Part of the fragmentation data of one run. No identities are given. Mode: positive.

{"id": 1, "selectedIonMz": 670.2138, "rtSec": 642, "mass_to_charge": [670.2047, 666.7098, 226.9557, 666.9609, 666.4588, 667.4492, 562.3715, 87.0497, 667.1122, 438.2924, 158.9702, 667.7832, 420.8282, 667.2090, 583.3906, 117.0953, 525.3444, 409.7733], "h": [999, 457, 357, 217, 179, 150, 145, 134, 111, 97, 95, 93, 87, 82, 79, 76, 76, 74]}

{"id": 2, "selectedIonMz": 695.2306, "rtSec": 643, "mass_to_charge": [695.2308, 692.4733, 692.2250, 691.9717, 226.9558, 692.7281, 525.3552, 216.9260, 496.3356, 467.3132, 693.2347, 680.9641, 681.2119, 583.3904, 641.4404, 554.8709, 554.3745, 583.8955], "h": [999, 744, 519, 423, 276, 209, 191, 159, 146, 144, 140, 128, 126, 124, 121, 107, 106, 104]}

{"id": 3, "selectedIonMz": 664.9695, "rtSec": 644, "mass_to_charge": [226.9566, 158.9672, 389.2491, 496.3358, 525.8575, 661.4572, 467.3130, 380.2513, 583.4051, 447.2956, 583.8912, 99.0860, 525.3537, 90.9808, 554.3699, 409.7732, 117.0962, 663.4268], "h": [999, 553, 503, 479, 386, 362, 360, 334, 323, 269, 267, 262, 260, 247, 245, 243, 232, 228]}

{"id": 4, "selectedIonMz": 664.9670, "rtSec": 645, "mass_to_charge": [226.9537, 158.9673, 467.3123, 409.2680, 583.4012, 90.9810, 554.3770, 496.3308, 438.2917, 87.0496, 525.3551, 662.4500, 117.0949, 663.4460, 583.9041, 447.2941, 505.3342, 389.2548], "h": [999, 509, 487, 442, 439, 428, 426, 370, 369, 359, 359, 346, 343, 287, 276, 250, 233, 228]}

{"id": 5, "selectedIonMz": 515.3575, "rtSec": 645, "mass_to_charge": [515.3550, 176.0709, 226.9552, 158.9715, 241.0483, 107.9703, 175.0381, 90.9797], "h": [999, 113, 80, 58, 50, 47, 45, 41]}

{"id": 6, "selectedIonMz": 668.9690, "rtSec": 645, "mass_to_charge": [666.2098, 666.4584, 665.9545, 666.7094, 226.9544, 666.9613, 158.9681, 667.1113, 666.7858, 667.4437, 667.2083, 496.3294, 505.3398, 525.3433, 666.1169, 467.3051, 157.1265, 563.3769], "h": [999, 583, 576, 448, 343, 243, 141, 137, 116, 80, 70, 65, 50, 49, 49, 48, 46, 44]}

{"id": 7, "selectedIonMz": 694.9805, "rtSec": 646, "mass_to_charge": [694.9778, 692.2170, 692.4705, 691.9747, 226.9532, 692.7227, 525.3517, 496.3349, 692.9727, 438.2945, 467.3107, 117.0951, 158.9694, 583.3986, 380.2491, 467.8127, 676.9608, 115.0802], "h": [999, 993, 857, 699, 379, 322, 267, 217, 213, 212, 206, 198, 196, 193, 189, 164, 160, 159]}

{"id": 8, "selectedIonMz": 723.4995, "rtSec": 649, "mass_to_charge": [226.9535, 87.0486, 203.1295, 721.1545, 709.4802, 709.8158, 721.4901, 200.1243, 706.7237, 720.7401, 417.2514, 117.0954, 380.2463, 720.9989, 216.9251, 229.1517, 496.8236, 496.3378], "h": [999, 996, 862, 685, 600, 545, 498, 473, 458, 458, 451, 423, 411, 411, 401, 395, 386, 383]}

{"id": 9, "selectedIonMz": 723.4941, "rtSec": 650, "mass_to_charge": [87.0497, 226.9555, 203.1329, 720.4931, 721.1594, 216.9237, 706.9797, 709.8157, 554.3643, 158.9696, 721.4885, 157.1267, 475.2957, 417.2493, 706.4839, 400.2491, 707.2267, 706.1541], "h": [999, 508, 288, 276, 264, 262, 260, 246, 239, 231, 212, 198, 198, 194, 191, 186, 177, 175]}

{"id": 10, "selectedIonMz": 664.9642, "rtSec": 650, "mass_to_charge": [226.9541, 554.3763, 158.9691, 467.3121, 525.3513, 612.4149, 663.4277, 583.8900, 496.8335, 583.3846, 641.4306, 313.2003, 554.8705, 409.7704, 117.0941, 563.3779, 389.2538, 525.8505], "h": [999, 521, 439, 420, 366, 361, 331, 309, 297, 292, 267, 265, 254, 235, 226, 219, 218, 218]}

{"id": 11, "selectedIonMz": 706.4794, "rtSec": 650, "mass_to_charge": [706.4819, 226.9539, 702.9755, 704.4696, 158.9672, 703.2259, 703.4827, 702.7245, 117.0955, 704.9697, 467.3091, 703.7324, 641.4270, 389.2492, 87.0496, 409.2710, 533.3511, 692.4694], "h": [999, 396, 320, 255, 186, 173, 163, 122, 111, 101, 99, 96, 95, 89, 86, 82, 81, 74]}

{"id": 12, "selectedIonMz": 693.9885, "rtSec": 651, "mass_to_charge": [692.4675, 692.2147, 691.9716, 226.9544, 691.4662, 525.3532, 496.3301, 216.9234, 158.9662, 583.3939, 447.2903, 467.3071, 641.4430, 554.3660, 117.0924, 409.2748, 690.4575, 691.7338], "h": [999, 913, 784, 781, 521, 493, 374, 363, 343, 342, 315, 289, 287, 258, 253, 250, 249, 249]}

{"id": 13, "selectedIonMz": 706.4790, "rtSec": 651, "mass_to_charge": [706.4822, 226.9534, 702.9829, 703.2343, 704.4678, 703.4848, 467.3081, 438.2813, 117.0952, 704.9636, 496.3333, 702.7233, 157.1076, 525.3446, 87.0491, 670.4539, 438.7953, 583.3912], "h": [999, 429, 328, 310, 269, 217, 140, 123, 115, 101, 100, 100, 98, 98, 78, 77, 77, 76]}

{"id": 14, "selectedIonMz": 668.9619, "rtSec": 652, "mass_to_charge": [666.2044, 666.4570, 665.9554, 666.7089, 226.9542, 666.9567, 667.4517, 667.2089, 666.7649, 667.1097, 158.9696, 447.2925, 87.0479, 90.9803, 666.3388, 475.3098, 409.2727, 466.3059], "h": [999, 758, 653, 497, 317, 205, 128, 124, 110, 107, 106, 45, 45, 44, 42, 42, 40, 40]}

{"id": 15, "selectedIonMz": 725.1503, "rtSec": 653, "mass_to_charge": [725.1489, 87.0501, 203.1321, 226.9539, 117.0949, 709.4656, 99.0855, 533.3292, 474.3154, 707.4597, 706.4831, 423.2662, 200.1256, 186.1287, 706.7239, 341.1961, 721.4918, 371.2490], "h": [999, 146, 78, 74, 58, 53, 49, 48, 47, 46, 44, 43, 36, 36, 35, 34, 34, 33]}

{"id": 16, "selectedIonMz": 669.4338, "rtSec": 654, "mass_to_charge": [666.4573, 666.2042, 665.9571, 669.4308, 666.7076, 666.9601, 226.9551, 667.4561, 158.9676, 667.7843, 666.7733, 667.1122, 667.2117, 87.0496, 667.3939, 666.3821, 99.0841, 117.0950], "h": [999, 892, 578, 450, 435, 188, 165, 148, 109, 108, 99, 87, 79, 58, 45, 40, 33, 32]}

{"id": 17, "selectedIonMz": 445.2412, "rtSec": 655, "mass_to_charge": [445.2414, 443.3339, 399.2358, 175.0380, 176.0691, 443.2980, 341.1899, 400.2343, 158.9696], "h": [999, 296, 290, 107, 107, 107, 85, 73, 48]}

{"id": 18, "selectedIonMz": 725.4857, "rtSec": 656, "mass_to_charge": [725.4889, 87.0499, 175.1337, 707.2300, 226.9540, 203.1310, 706.9774, 158.9669, 429.2861, 216.9264, 200.1260, 218.9222, 117.0971, 409.2640, 706.7327, 108.0905, 670.9634, 706.4857], "h": [999, 241, 170, 149, 145, 119, 109, 104, 101, 99, 97, 96, 88, 87, 79, 77, 76, 76]}

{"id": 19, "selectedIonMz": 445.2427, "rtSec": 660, "mass_to_charge": [445.2443, 443.3364, 399.2376, 176.0731, 443.2989, 158.9665, 341.1982, 400.2435, 226.9507], "h": [999, 292, 249, 115, 115, 87, 72, 69, 51]}

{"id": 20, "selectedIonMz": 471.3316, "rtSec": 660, "mass_to_charge": [471.3311, 469.3880, 135.0067], "h": [999, 75, 53]}

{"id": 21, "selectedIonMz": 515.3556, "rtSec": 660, "mass_to_charge": [515.3572, 176.0680, 513.4106, 90.9822, 158.9670, 226.9519, 469.3068, 262.8684, 242.9345, 175.0391], "h": [999, 159, 63, 61, 47, 46, 45, 43, 40, 39]}

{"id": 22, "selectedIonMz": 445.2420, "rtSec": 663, "mass_to_charge": [445.2425, 399.2373, 443.3320, 176.0716, 175.0408, 341.1973, 158.9694], "h": [999, 292, 278, 106, 70, 63, 49]}

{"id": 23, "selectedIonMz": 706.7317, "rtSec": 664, "mass_to_charge": [706.7302, 226.9563, 702.9839, 704.4717, 703.2269, 703.4829, 158.9657, 703.7408, 409.2703, 460.3004, 525.3536, 704.9693, 362.9348, 371.2397, 461.2920, 641.4338, 695.4759, 554.3756], "h": [999, 369, 305, 280, 251, 191, 146, 111, 102, 99, 97, 95, 92, 90, 82, 80, 79, 77]}

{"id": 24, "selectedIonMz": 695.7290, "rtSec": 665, "mass_to_charge": [695.7233, 226.9532, 496.3315, 641.4327, 438.2902, 525.3519, 583.3953, 612.9186, 158.9702, 467.3108, 670.4545, 583.9022, 438.7896, 157.1104, 554.3709, 612.4208, 216.9242, 218.9258], "h": [999, 176, 160, 139, 137, 118, 118, 117, 114, 112, 99, 96, 87, 86, 86, 86, 83, 80]}

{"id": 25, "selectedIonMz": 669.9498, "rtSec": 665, "mass_to_charge": [666.4589, 666.7094, 666.9595, 226.9545, 669.9451, 666.2075, 667.4552, 667.2067, 158.9687, 667.1097, 667.7951, 90.9815, 668.1179, 87.0490, 117.0954, 163.0023, 438.2839, 352.8367], "h": [999, 742, 617, 451, 441, 334, 270, 224, 172, 139, 131, 108, 107, 59, 58, 58, 53, 49]}

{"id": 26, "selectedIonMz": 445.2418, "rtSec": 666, "mass_to_charge": [445.2397, 443.3362, 443.2966, 399.2379, 176.0667, 175.0378, 341.1984, 158.9689], "h": [999, 248, 152, 109, 91, 74, 61, 44]}

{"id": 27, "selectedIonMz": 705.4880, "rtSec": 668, "mass_to_charge": [226.9542, 702.7328, 702.4794, 702.9789, 703.2336, 703.4854, 158.9653, 362.9296, 702.6480, 438.2880, 583.8952, 175.1400, 389.2450, 642.4277, 684.7302, 467.3101, 227.9589, 532.0318], "h": [999, 958, 654, 634, 518, 294, 244, 141, 118, 104, 90, 87, 81, 75, 75, 72, 71, 70]}

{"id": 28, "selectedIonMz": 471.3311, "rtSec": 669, "mass_to_charge": [471.3324, 469.3930], "h": [999, 58]}

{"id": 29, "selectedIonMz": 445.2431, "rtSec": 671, "mass_to_charge": [445.2439, 399.2357, 443.3344, 443.3018, 341.1934, 176.0713, 90.9822, 175.0366, 400.2472, 353.2360, 172.0398], "h": [999, 305, 226, 181, 109, 97, 95, 84, 71, 58, 55]}

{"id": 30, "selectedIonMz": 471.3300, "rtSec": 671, "mass_to_charge": [471.3334, 158.9697, 135.0078], "h": [999, 44, 40]}

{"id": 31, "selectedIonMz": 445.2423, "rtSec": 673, "mass_to_charge": [445.2436, 399.2385, 443.3330, 176.0687, 443.2856, 341.1964, 90.9816, 174.0553], "h": [999, 267, 231, 138, 75, 64, 61, 52]}

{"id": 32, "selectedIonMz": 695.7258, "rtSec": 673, "mass_to_charge": [695.7283, 226.9548, 496.3328, 216.9254, 692.4711, 692.2193, 158.9684, 554.3736, 525.3502, 409.2669, 438.2826, 380.2434, 87.0496, 583.9007, 467.3117, 380.7500, 641.4351, 438.8003], "h": [999, 208, 107, 103, 99, 92, 90, 88, 84, 82, 80, 77, 69, 68, 67, 66, 66, 61]}

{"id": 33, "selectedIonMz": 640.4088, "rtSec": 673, "mass_to_charge": [640.4124, 637.1860, 637.4398, 637.6906, 636.9311, 226.9556, 617.4087, 158.9670, 87.0505, 90.9829, 163.0015], "h": [999, 455, 373, 219, 166, 134, 100, 76, 75, 75, 70]}

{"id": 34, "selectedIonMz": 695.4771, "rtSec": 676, "mass_to_charge": [695.4783, 692.2367, 692.4758, 226.9545, 554.3762, 467.3184, 496.3333, 583.8933, 691.9760, 117.0964, 438.2888, 438.7924, 612.4163, 583.3951, 679.4681, 496.8324, 554.8821, 525.3517], "h": [999, 150, 150, 135, 132, 120, 120, 114, 107, 106, 97, 97, 93, 92, 92, 85, 85, 83]}

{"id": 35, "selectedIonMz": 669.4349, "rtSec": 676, "mass_to_charge": [666.4591, 666.2061, 665.9558, 666.7087, 669.4342, 667.4605, 666.9591, 226.9542, 667.7886, 158.9687, 667.1181, 667.2170, 90.9818, 646.4399, 666.1003, 665.8787, 667.6685, 666.3374], "h": [999, 855, 710, 529, 481, 310, 303, 291, 140, 101, 82, 58, 56, 35, 35, 29, 29, 27]}

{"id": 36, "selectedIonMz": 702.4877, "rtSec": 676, "mass_to_charge": [226.9548, 702.4835, 698.9495, 699.4645, 158.9680, 362.9298, 699.9699, 117.0957, 90.9807, 430.9196, 525.3592, 684.4694, 684.9656, 554.3674, 438.2893, 684.7104, 583.8954, 467.3049], "h": [999, 437, 379, 330, 189, 149, 144, 123, 111, 99, 97, 96, 94, 94, 91, 79, 74, 72]}

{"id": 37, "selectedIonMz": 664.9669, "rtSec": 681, "mass_to_charge": [226.9541, 158.9676, 438.2869, 662.4570, 662.7127, 554.8783, 525.3546, 583.3978, 467.8120, 496.3377, 117.0946, 467.3129, 663.4348, 409.2669, 641.9402, 662.9507, 583.8940, 447.2939], "h": [999, 519, 260, 231, 228, 214, 206, 203, 200, 197, 187, 174, 169, 164, 157, 147, 141, 137]}

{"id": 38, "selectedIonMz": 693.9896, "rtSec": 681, "mass_to_charge": [691.7255, 691.9790, 691.4724, 692.2241, 467.3126, 692.4781, 690.4703, 226.9554, 496.3329, 583.3947, 409.2667, 690.8032, 496.8335, 409.7762, 525.3475, 438.2859, 216.9254, 554.3779], "h": [999, 870, 832, 438, 394, 367, 321, 309, 295, 282, 267, 244, 192, 167, 162, 160, 156, 152]}

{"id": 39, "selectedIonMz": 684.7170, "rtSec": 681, "mass_to_charge": [684.7170, 681.2243, 665.9616, 680.9783, 409.2692, 157.1268, 681.4720, 525.3547, 446.2848, 226.9570, 175.0360, 666.4651, 666.2156, 681.1376, 380.2521, 475.3061, 612.4178, 681.7195], "h": [999, 256, 112, 112, 101, 100, 93, 91, 90, 83, 80, 80, 79, 79, 74, 70, 67, 64]}

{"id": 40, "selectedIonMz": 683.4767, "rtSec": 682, "mass_to_charge": [680.9677, 680.4645, 680.7194, 681.2156, 681.4668, 226.9568, 681.1523, 438.2875, 562.3696, 681.7275, 680.8046, 554.8790, 525.3483, 158.9659, 681.9658, 665.9515, 681.9065, 504.3171], "h": [999, 907, 907, 594, 541, 418, 378, 302, 238, 238, 222, 218, 213, 209, 200, 187, 174, 158]}

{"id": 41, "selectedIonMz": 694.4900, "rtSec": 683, "mass_to_charge": [691.9811, 691.7298, 691.4746, 692.2295, 226.9559, 692.4764, 496.3388, 496.8417, 467.3141, 641.4297, 555.3698, 621.4185, 583.3956, 554.3811, 691.1464, 380.7552, 447.2941, 435.2838], "h": [999, 863, 698, 675, 526, 339, 270, 253, 192, 185, 184, 184, 170, 168, 151, 138, 138, 136]}

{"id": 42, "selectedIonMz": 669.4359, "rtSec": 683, "mass_to_charge": [666.4606, 666.2086, 666.7095, 665.9619, 669.4360, 226.9551, 667.4490, 158.9688, 666.9636, 667.7916, 666.7779, 667.2167, 667.1078, 90.9823, 467.3189, 87.0504, 667.7173, 666.3249], "h": [999, 806, 601, 584, 462, 389, 227, 218, 179, 126, 108, 105, 96, 52, 50, 49, 39, 38]}

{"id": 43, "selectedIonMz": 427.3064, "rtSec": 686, "mass_to_charge": [427.3056, 158.9688, 90.9830, 226.9573, 163.0016], "h": [999, 386, 371, 244, 52]}

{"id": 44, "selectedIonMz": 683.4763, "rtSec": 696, "mass_to_charge": [680.7177, 680.9719, 680.4670, 681.2198, 681.4753, 681.7234, 158.9686, 680.6561, 409.2713, 681.1404, 226.9552, 679.4600, 681.6760, 680.3688, 680.9003, 468.3181, 621.4163, 678.4652], "h": [999, 666, 625, 441, 224, 110, 80, 73, 69, 66, 54, 51, 49, 48, 47, 45, 44, 44]}

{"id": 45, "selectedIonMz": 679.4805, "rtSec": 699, "mass_to_charge": [677.4120, 496.3336, 467.3100, 554.3853, 676.4503, 675.9477, 409.2755, 438.2853, 438.7934, 467.8118, 505.3391, 158.9681, 583.3894, 117.0949, 525.3538, 525.8497, 670.9651, 631.3952], "h": [999, 165, 163, 160, 146, 137, 136, 91, 90, 83, 82, 78, 77, 76, 75, 74, 71, 71]}

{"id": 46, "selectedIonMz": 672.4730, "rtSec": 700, "mass_to_charge": [669.4322, 669.9359, 670.9515, 670.4420, 409.2666, 646.9340, 373.2515, 158.9679, 226.9531, 646.4380, 583.9106, 447.3011, 525.8465, 90.9827, 216.9264, 117.0973, 453.3020], "h": [999, 852, 328, 301, 81, 75, 59, 57, 57, 55, 55, 54, 53, 52, 52, 51, 51]}

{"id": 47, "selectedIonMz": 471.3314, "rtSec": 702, "mass_to_charge": [471.3307, 132.9918], "h": [999, 43]}

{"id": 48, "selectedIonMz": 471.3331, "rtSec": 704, "mass_to_charge": [471.3310, 469.3119], "h": [999, 51]}

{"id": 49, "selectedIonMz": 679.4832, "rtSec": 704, "mass_to_charge": [677.4094, 438.2961, 675.9579, 525.3554, 117.0951, 676.4578, 496.3355, 389.2460, 467.8147, 409.2715, 583.8942, 554.8720, 677.2186, 583.4014, 621.4229, 612.9223, 670.4634, 244.1728], "h": [999, 186, 167, 159, 120, 114, 111, 92, 89, 87, 87, 79, 78, 77, 76, 75, 72, 71]}

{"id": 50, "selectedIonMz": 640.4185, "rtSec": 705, "mass_to_charge": [640.4122, 637.1917, 637.4405, 636.9355, 637.6906, 637.9374, 437.2663, 298.9756, 637.5471, 87.0481, 230.9912], "h": [999, 561, 486, 328, 224, 135, 90, 89, 77, 67, 64]}

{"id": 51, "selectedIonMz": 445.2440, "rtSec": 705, "mass_to_charge": [445.2430, 399.2375, 443.3392, 176.0697, 443.3027, 175.0382, 400.2387, 341.1953, 172.9827, 172.0378], "h": [999, 230, 219, 206, 165, 113, 65, 58, 49, 46]}

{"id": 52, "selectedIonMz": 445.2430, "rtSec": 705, "mass_to_charge": [445.2433, 443.3001, 399.2376, 443.3299, 176.0721, 341.1895, 175.0383, 158.9660, 342.1981, 107.9718, 172.0361, 318.0613, 90.9832], "h": [999, 290, 241, 190, 134, 78, 76, 75, 72, 61, 55, 51, 45]}

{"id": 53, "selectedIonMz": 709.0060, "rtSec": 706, "mass_to_charge": [706.4803, 705.4729, 705.8006, 706.1489, 496.3386, 706.8078, 707.1555, 226.9556, 707.4853, 554.3557, 525.3450, 706.2384, 621.4197, 467.3120, 380.2457, 163.0014, 695.9968, 695.2144], "h": [999, 712, 597, 573, 406, 381, 335, 329, 272, 232, 209, 197, 184, 180, 178, 176, 176, 174]}

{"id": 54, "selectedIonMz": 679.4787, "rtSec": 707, "mass_to_charge": [677.4061, 554.3795, 525.3500, 467.3101, 409.2715, 676.4506, 175.1378, 158.9662, 496.8329, 670.4648, 583.3959, 641.4341, 496.3257, 641.9315, 226.9575, 438.2870, 438.7927, 583.8948], "h": [999, 228, 185, 148, 138, 115, 113, 111, 109, 108, 104, 102, 102, 99, 98, 92, 85, 82]}

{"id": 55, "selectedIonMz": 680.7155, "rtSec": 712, "mass_to_charge": [680.7164, 677.4034, 678.4139, 525.3550, 467.3105, 554.3735, 226.9562, 438.2902, 612.9157, 380.2478, 409.2664, 583.3972, 186.1264, 496.3342, 505.3322, 677.7095, 117.0951, 584.3969], "h": [999, 200, 178, 85, 78, 68, 65, 62, 45, 43, 42, 42, 40, 40, 38, 38, 37, 37]}

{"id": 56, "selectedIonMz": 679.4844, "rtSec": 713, "mass_to_charge": [677.4055, 438.2899, 675.9495, 380.2472, 496.3335, 612.4179, 409.7665, 583.8992, 525.3506, 496.8282, 676.9584, 389.2568, 554.3825, 313.2007, 525.8569, 467.3100, 583.3951, 400.2567], "h": [999, 165, 161, 136, 133, 130, 114, 103, 99, 98, 96, 94, 94, 94, 93, 83, 80, 79]}

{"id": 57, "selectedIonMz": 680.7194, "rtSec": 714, "mass_to_charge": [680.7188, 677.4085, 678.4076, 438.2902, 554.3713, 467.3127, 409.2692, 554.8704, 525.3525, 583.3906, 447.2943, 226.9504, 117.0960, 158.9703, 612.4056, 371.2449, 409.7715, 670.4557], "h": [999, 277, 184, 110, 92, 88, 77, 64, 62, 56, 55, 52, 47, 45, 44, 40, 39, 37]}

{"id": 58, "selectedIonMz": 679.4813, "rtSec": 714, "mass_to_charge": [677.4087, 675.9524, 438.2902, 583.3970, 676.4624, 525.3566, 554.3700, 467.3074, 496.3340, 409.2727, 612.4113, 380.2529, 226.9539, 554.8706, 496.8353, 505.3432, 525.8496, 351.2281], "h": [999, 190, 159, 147, 142, 126, 107, 106, 103, 102, 101, 99, 82, 76, 71, 71, 69, 67]}

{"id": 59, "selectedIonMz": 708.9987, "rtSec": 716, "mass_to_charge": [706.1465, 706.4850, 705.8105, 706.8165, 705.4705, 525.3510, 467.3085, 706.7436, 526.3477, 705.9759, 496.3315, 226.9590, 707.4615, 691.7267, 438.3011, 641.4345, 554.3590, 496.8392], "h": [999, 968, 717, 556, 444, 432, 366, 343, 338, 311, 309, 272, 247, 243, 241, 239, 237, 230]}

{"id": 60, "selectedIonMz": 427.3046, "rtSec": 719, "mass_to_charge": [427.3038, 158.9684, 90.9811, 226.9510], "h": [999, 442, 350, 296]}

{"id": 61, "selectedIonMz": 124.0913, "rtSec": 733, "mass_to_charge": [124.0917, 83.0656, 107.0661, 122.1003, 121.0940, 106.0694, 79.0599], "h": [999, 351, 177, 130, 85, 58, 55]}

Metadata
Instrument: impact
Study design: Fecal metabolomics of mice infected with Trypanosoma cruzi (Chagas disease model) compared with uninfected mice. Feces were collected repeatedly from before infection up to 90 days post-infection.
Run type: blank
Method: LC-MS C18 positive ESI, maXis Impact
MassIVE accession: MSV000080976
